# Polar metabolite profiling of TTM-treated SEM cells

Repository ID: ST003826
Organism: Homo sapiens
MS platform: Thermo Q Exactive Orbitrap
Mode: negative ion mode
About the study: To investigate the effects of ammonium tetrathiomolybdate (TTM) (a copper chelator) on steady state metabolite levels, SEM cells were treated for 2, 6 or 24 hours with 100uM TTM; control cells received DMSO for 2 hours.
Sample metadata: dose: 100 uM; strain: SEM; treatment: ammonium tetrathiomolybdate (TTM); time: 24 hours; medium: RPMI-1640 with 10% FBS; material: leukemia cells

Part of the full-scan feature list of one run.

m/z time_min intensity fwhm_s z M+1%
350.870 18.15 2.2e5 12 - -
80.012 18.19 9.7e5 5 - -
106.041 18.19 5.5e5 5 - -
109.040 18.19 3.9e5 5 - -
384.875 18.25 2.1e5 9 - -
106.041 18.29 3.6e5 7 - -
135.030 18.33 3.3e6 7 - -
860.049 18.34 5.0e5 7 - -
188.935 18.34 2.3e5 6 - -
137.036 18.34 2.2e5 21 - -
944.023 18.34 2.1e5 7 - -
294.920 18.36 2.5e5 5 - -
266.928 18.36 2.4e5 42 - -
243.978 18.42 5.3e5 25 - -
416.946 18.42 4.1e5 18 - -
683.441 18.42 2.9e5 10 - -
157.012 18.42 2.8e5 9 - -
350.870 18.42 2.4e5 13 - -
232.924 18.44 8.8e5 26 - -
313.917 18.44 3.0e5 24 - -
356.904 18.46 4.0e5 23 - -
180.926 18.46 3.0e5 26 - -
124.983 18.46 2.1e5 29 - -
98.022 18.46 2.1e5 18 - -
376.906 18.48 2.0e6 22 - -
293.919 18.48 1.6e6 22 1 26
164.978 18.48 9.4e5 21 - -
244.963 18.48 5.4e5 15 - -
633.295 18.48 4.7e5 16 - -
895.369 18.48 4.5e5 20 - -
122.972 18.48 4.1e5 30 - -
147.963 18.48 4.0e5 25 - -
983.673 18.48 3.9e5 9 - -
188.930 18.48 3.8e5 28 - -
246.897 18.48 3.0e5 23 - -
286.890 18.48 2.8e5 29 - -
163.016 18.48 2.1e5 8 - -
190.955 18.50 3.3e6 28 - -
256.926 18.50 3.0e6 25 - -
336.900 18.50 1.8e6 24 - -
165.040 18.50 1.5e6 5 - -
187.955 18.50 1.5e6 28 - -
359.891 18.50 1.3e6 23 - -
468.855 18.50 1.1e6 20 - -
150.962 18.50 9.0e5 32 - -
465.855 18.50 5.2e5 18 - -
334.917 18.50 4.9e5 22 - -
950.689 18.50 4.9e5 16 - -
199.955 18.50 4.8e5 18 - -
548.827 18.50 4.5e5 22 - -
162.969 18.50 4.3e5 23 - -
213.971 18.50 4.1e5 17 - -
588.835 18.50 3.7e5 17 - -
789.405 18.50 3.6e5 24 - -
792.243 18.50 3.0e5 23 - -
898.207 18.50 2.8e5 18 - -
551.323 18.50 2.4e5 15 - -
760.756 18.50 2.3e5 22 - -
326.917 18.50 2.2e5 18 - -
272.921 18.52 3.5e6 25 - -
203.986 18.52 2.7e6 29 - -
296.919 18.52 2.2e6 24 - -
771.746 18.52 1.9e6 21 - -
162.967 18.52 1.1e6 28 - -
654.789 18.52 6.6e5 10 - -
84.991 18.52 6.5e5 32 - -
168.961 18.52 6.3e5 20 - -
754.085 18.52 5.4e5 15 - -
931.693 18.52 5.3e5 18 1 74
873.379 18.52 5.2e5 9 - -
408.883 18.52 4.0e5 16 - -
91.639 18.52 3.2e5 21 - -
91.637 18.52 2.4e5 20 - -
162.904 18.52 2.3e5 21 - -
909.712 18.52 2.1e5 15 - -
314.899 18.54 2.5e6 18 - -
362.891 18.54 2.2e6 24 - -
484.849 18.54 2.1e6 21 - -
579.810 18.54 1.6e6 20 - -
844.725 18.54 1.5e6 16 - -
402.883 18.54 1.4e6 24 - -
162.954 18.54 1.1e6 30 - -
526.827 18.54 1.1e6 16 - -
739.259 18.54 6.9e5 10 2 61
686.279 18.54 6.3e5 10 2 59
230.947 18.54 6.1e5 25 - -
294.886 18.54 6.0e5 24 - -
295.405 18.54 4.8e5 24 - -
860.049 18.54 4.8e5 22 - -
162.951 18.54 4.6e5 25 - -
378.886 18.54 4.4e5 22 - -
838.059 18.54 4.1e5 11 - -
100.001 18.54 4.0e5 24 - -
825.227 18.54 3.7e5 23 - -
79.865 18.54 2.4e5 20 - -
82.973 18.54 2.0e5 11 - -
665.779 18.56 3.4e6 16 1 18
270.942 18.56 3.0e6 25 - -
685.777 18.56 2.9e6 15 1 13
310.934 18.56 2.1e6 25 - -
